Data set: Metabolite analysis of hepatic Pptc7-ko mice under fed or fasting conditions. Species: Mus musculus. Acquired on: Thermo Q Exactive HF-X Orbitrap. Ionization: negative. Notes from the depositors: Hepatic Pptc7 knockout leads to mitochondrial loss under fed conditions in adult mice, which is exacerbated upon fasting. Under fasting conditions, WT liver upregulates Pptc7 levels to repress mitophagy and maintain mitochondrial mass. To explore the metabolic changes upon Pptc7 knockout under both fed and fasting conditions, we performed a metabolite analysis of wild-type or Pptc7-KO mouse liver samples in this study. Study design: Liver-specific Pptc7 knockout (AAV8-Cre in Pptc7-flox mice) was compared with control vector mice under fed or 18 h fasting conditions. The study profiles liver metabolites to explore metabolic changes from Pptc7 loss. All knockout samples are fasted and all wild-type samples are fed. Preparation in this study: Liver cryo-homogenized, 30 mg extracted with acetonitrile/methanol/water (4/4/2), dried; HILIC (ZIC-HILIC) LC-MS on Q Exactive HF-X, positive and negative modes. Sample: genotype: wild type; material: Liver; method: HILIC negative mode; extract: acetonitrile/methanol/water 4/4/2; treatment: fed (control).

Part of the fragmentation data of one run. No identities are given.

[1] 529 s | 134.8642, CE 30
Ion m/z;RA
134.8646;100
134.8948;1
135.0302;1
135.0439;1

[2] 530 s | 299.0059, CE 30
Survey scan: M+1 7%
Ion m/z;RA
59.0127;21
174.9916;14
217.0025;100

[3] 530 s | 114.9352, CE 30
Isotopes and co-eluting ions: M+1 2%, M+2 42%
Ion m/z;RA
59.0127;1
71.0491;1
114.9353;100

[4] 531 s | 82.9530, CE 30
Ion m/z;RA
66.9581;4
82.9531;100

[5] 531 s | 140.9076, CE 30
Ion m/z;RA
59.0128;100

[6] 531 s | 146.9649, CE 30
Ion m/z;RA
57.9745;5
61.9872;100

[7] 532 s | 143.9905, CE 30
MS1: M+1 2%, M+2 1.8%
Ion m/z;RA
54.0057;3
61.9873;100
71.0129;6
72.0162;10
113.9906;3
115.0028;4
125.9906;14
141.9854;6

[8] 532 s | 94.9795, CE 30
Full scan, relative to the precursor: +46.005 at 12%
Ion m/z;RA
76.9690;100
94.9797;49

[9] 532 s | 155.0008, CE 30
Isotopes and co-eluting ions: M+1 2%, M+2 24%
Ion m/z;RA
59.0127;100

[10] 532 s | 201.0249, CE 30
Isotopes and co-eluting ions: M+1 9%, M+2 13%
Ion m/z;RA
59.0127;100
157.0347;13
201.0248;30

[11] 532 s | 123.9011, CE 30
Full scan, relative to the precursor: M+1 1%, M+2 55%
Ion m/z;RA
123.9010;100
123.9880;1

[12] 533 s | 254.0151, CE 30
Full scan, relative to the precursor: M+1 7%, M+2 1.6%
Ion m/z;RA
61.9872;100

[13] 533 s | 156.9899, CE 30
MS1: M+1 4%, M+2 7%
Ion m/z;RA
59.0127;100
112.9214;9

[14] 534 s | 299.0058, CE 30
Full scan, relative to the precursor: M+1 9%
Ion m/z;RA
59.0127;21
174.9917;14
217.0026;100

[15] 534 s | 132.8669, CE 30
Ion m/z;RA
132.8669;100
132.8951;1
132.9631;1
132.9696;1

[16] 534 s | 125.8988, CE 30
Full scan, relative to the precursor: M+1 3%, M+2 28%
Ion m/z;RA
125.8076;1
125.8989;100
125.9930;1

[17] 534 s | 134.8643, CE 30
Ion m/z;RA
134.8647;100
134.8946;1
134.9640;1
135.0304;1

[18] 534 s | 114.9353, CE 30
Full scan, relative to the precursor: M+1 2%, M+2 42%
Ion m/z;RA
59.0127;1
71.0491;1
114.9353;100

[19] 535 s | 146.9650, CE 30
Ion m/z;RA
57.9746;4
61.9873;100

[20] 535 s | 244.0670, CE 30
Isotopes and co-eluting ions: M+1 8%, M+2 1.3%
Ion m/z;RA
61.9872;100

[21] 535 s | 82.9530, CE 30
Ion m/z;RA
66.9582;4
82.9531;100

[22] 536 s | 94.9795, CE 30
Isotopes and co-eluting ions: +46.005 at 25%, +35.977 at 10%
Ion m/z;RA
76.9690;100
94.9796;47

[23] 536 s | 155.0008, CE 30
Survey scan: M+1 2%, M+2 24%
Ion m/z;RA
59.0127;100

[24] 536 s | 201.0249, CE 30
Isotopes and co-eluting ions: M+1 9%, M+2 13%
Ion m/z;RA
59.0127;100
157.0348;14
201.0249;29

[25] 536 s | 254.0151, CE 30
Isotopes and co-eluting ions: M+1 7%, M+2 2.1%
Ion m/z;RA
61.9873;100

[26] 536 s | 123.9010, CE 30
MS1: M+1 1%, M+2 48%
Ion m/z;RA
123.9011;100

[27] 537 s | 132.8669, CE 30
Ion m/z;RA
132.8390;1
132.8670;100
132.9689;1

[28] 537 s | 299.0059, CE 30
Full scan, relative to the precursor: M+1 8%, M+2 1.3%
Ion m/z;RA
59.0128;22
61.9873;4
174.9919;13
217.0028;100

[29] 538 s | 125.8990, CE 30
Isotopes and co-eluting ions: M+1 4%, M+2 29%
Ion m/z;RA
125.8077;1
125.8990;100
125.9874;1
125.9935;1

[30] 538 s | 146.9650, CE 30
Ion m/z;RA
57.9746;3
61.9873;100

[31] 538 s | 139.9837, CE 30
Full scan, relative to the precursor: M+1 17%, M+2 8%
Ion m/z;RA
59.0127;69
76.0215;6
95.9335;42
96.9413;4
139.9836;100

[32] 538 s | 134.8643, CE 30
Ion m/z;RA
134.8646;100
134.8934;1
134.9629;1
134.9696;1
134.9747;1
135.0302;1
135.0441;1

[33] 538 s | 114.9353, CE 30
Ion m/z;RA
59.0127;1
71.0492;1
114.9353;100

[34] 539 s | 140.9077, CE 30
Ion m/z;RA
59.0127;100

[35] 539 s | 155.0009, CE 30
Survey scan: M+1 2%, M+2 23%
Ion m/z;RA
59.0127;100

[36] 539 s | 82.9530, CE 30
Ion m/z;RA
66.9581;4
82.9531;100

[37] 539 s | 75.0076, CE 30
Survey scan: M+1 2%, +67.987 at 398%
Ion m/z;RA
72.9921;5
75.0077;100

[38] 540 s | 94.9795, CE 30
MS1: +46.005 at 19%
Ion m/z;RA
76.9691;100
94.9797;46

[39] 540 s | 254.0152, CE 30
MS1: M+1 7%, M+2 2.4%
Ion m/z;RA
61.9873;100

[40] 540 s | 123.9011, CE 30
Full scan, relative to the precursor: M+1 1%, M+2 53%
Ion m/z;RA
123.9012;100
124.0065;1

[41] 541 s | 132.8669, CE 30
Ion m/z;RA
132.8669;100
132.8948;1
132.9632;1
132.9697;1

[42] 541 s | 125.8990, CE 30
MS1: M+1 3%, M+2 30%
Ion m/z;RA
125.8075;2
125.8990;100
125.9879;1
125.9939;1

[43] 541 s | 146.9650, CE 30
Ion m/z;RA
57.9746;4
61.9556;3
61.9872;100

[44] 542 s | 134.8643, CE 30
Ion m/z;RA
134.8646;100
134.9637;1
135.0303;1
135.0439;1

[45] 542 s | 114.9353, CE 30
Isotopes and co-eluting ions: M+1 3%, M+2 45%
Ion m/z;RA
59.0127;1
71.0492;1
114.9353;100

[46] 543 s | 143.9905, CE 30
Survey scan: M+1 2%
Ion m/z;RA
54.0055;3
61.9873;100
71.0128;8
72.0161;9
113.9902;4
125.9903;10
141.9855;4

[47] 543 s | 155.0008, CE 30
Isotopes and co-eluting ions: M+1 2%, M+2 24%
Ion m/z;RA
59.0127;100

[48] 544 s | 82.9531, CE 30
Ion m/z;RA
66.9581;3
82.9531;100

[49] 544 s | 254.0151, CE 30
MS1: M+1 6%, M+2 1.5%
Ion m/z;RA
61.9872;100

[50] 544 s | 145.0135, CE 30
Ion m/z;RA
59.0126;47
61.9873;32
71.0128;78
81.9673;36
83.0492;44
99.0806;77
101.0709;92
107.9500;34
115.0026;92
127.0029;35
145.0134;100

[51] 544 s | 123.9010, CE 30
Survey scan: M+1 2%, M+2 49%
Ion m/z;RA
123.9011;100
123.9277;1
123.9873;1
123.9932;1

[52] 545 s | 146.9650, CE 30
Ion m/z;RA
57.9745;8
61.9872;100

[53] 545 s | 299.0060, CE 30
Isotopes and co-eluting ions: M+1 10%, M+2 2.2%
Ion m/z;RA
59.0127;21
174.9917;14
217.0026;100

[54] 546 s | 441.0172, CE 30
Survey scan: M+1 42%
Ion m/z;RA
62.9118;6
81.8784;7
86.0458;7
92.9518;9
167.0614;7
176.1146;7
202.0266;14
217.0025;100
218.0062;42
218.0762;8
259.9341;9
277.8874;10
359.8912;21

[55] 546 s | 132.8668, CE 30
Ion m/z;RA
132.8377;1
132.8669;100

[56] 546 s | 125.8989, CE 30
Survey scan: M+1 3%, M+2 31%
Ion m/z;RA
125.8075;1
125.8989;100
125.9881;1

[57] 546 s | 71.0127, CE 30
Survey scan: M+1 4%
Ion m/z;RA
53.0021;4
71.0127;100

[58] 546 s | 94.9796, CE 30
Ion m/z;RA
76.9689;100
94.9796;50

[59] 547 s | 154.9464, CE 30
Ion m/z;RA
59.0127;100
154.9465;29

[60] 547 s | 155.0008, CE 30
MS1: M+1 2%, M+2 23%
Ion m/z;RA
59.0127;100

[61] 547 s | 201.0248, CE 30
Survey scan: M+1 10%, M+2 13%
Ion m/z;RA
59.0127;100
157.0348;12
201.0249;30

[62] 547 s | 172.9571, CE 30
Ion m/z;RA
142.9977;4
154.9465;100
172.9572;14

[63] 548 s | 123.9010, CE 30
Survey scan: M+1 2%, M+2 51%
Ion m/z;RA
123.9011;100
124.0064;1

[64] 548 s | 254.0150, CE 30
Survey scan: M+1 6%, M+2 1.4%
Ion m/z;RA
61.9873;100

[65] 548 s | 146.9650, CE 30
Ion m/z;RA
57.9745;14
61.9872;100

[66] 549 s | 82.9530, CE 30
Ion m/z;RA
55.0178;1
66.9582;3
82.9531;100

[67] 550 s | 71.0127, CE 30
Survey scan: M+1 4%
Ion m/z;RA
53.0022;2
59.9225;1
60.9008;1
71.0128;100

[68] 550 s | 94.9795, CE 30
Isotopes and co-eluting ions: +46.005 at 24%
Ion m/z;RA
67.0178;5
76.9689;100
94.9796;47

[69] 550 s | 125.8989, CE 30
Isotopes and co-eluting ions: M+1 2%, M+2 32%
Ion m/z;RA
125.8989;100
125.9876;1

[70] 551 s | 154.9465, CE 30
Ion m/z;RA
59.0127;100
154.9465;30

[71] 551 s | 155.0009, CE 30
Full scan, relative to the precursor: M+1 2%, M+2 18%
Ion m/z;RA
59.0127;100

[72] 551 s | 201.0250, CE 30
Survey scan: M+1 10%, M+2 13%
Ion m/z;RA
59.0128;100
157.0348;12
201.0249;28

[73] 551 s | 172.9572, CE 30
Ion m/z;RA
154.9465;100
172.9572;14

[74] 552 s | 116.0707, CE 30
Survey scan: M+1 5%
Ion m/z;RA
89.0134;1
116.0707;100
